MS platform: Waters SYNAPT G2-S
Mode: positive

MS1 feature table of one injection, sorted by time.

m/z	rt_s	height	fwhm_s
763.204	551	4.7e2	11
196.076	551	4.6e2	6
719.317	551	4.0e2	15
318.094	552	9.0e2	45
262.074	552	6.0e2	10
333.112	552	5.3e2	15
482.397	552	4.5e2	8
424.356	552	4.0e2	12
317.080	553	1.0e3	22
306.043	553	9.8e2	34
390.163	553	8.1e2	47
389.113	553	6.8e2	7
415.166	553	6.3e2	38
307.056	553	5.6e2	24
371.106	553	5.5e2	25
464.223	553	5.5e2	64
433.158	553	4.5e2	9
294.139	553	4.4e2	18
421.236	554	5.4e2	60
103.074	554	5.1e2	11
374.067	554	4.0e2	12
300.083	555	5.6e2	46
281.047	556	6.9e2	36
486.182	556	5.4e2	25
836.227	557	1.1e3	20
701.308	557	7.9e2	5
405.096	557	6.3e2	16
345.071	557	5.3e2	11
462.183	557	5.0e2	11
402.131	558	7.1e2	23
365.106	558	6.0e2	82
233.060	558	5.3e2	19
230.044	558	4.5e2	18
537.157	558	4.4e2	21
621.281	559	5.3e2	15
399.243	559	4.7e2	29
223.102	559	4.3e2	4
473.167	559	4.3e2	8
267.020	559	4.2e2	11
361.125	561	7.5e2	11
416.144	562	7.7e2	7
362.118	562	5.9e2	17
351.085	562	5.1e2	11
195.079	562	4.3e2	15
400.172	563	6.4e2	6
125.057	563	5.8e2	11
444.271	563	5.2e2	21
688.509	563	5.0e2	31
313.102	563	4.5e2	7
701.304	564	6.2e2	11
305.101	564	5.2e2	10
262.106	564	5.0e2	18
308.108	564	4.7e2	11
333.059	565	1.1e3	8
778.644	565	8.7e2	40
380.168	565	6.5e2	22
267.117	565	6.0e2	9
378.092	565	5.5e2	22
341.012	565	4.4e2	9
429.199	565	4.4e2	20
375.209	565	3.9e2	22
320.112	566	1.1e3	7
200.089	566	9.7e2	6
166.084	566	9.4e2	6
280.113	566	8.5e2	22
297.141	566	8.0e2	10
363.155	566	7.9e2	9
688.191	566	7.8e2	31
128.069	566	7.5e2	14
118.064	566	7.4e2	11
772.342	566	7.4e2	78
391.146	566	6.8e2	14
356.110	566	6.8e2	32
381.163	566	6.0e2	10
376.137	566	5.8e2	10
451.355	566	5.4e2	11
238.105	566	5.3e2	29
745.343	566	5.1e2	43
246.076	566	4.4e2	8
303.101	567	1.1e3	39
328.116	567	1.1e3	14
191.070	567	1.0e3	14
351.151	567	9.9e2	10
225.120	567	9.8e2	9
197.078	567	9.3e2	8
297.139	567	8.8e2	16
184.094	567	8.6e2	7
260.089	567	8.6e2	8
118.085	567	8.6e2	7
695.619	567	8.3e2	10
366.152	567	8.3e2	29
416.149	567	8.1e2	25
232.094	567	7.5e2	17
198.110	567	7.3e2	6
665.573	567	7.3e2	16
161.023	567	7.3e2	13
723.649	567	6.5e2	18
206.079	567	6.3e2	62
116.069	567	6.2e2	5
254.100	567	6.1e2	16
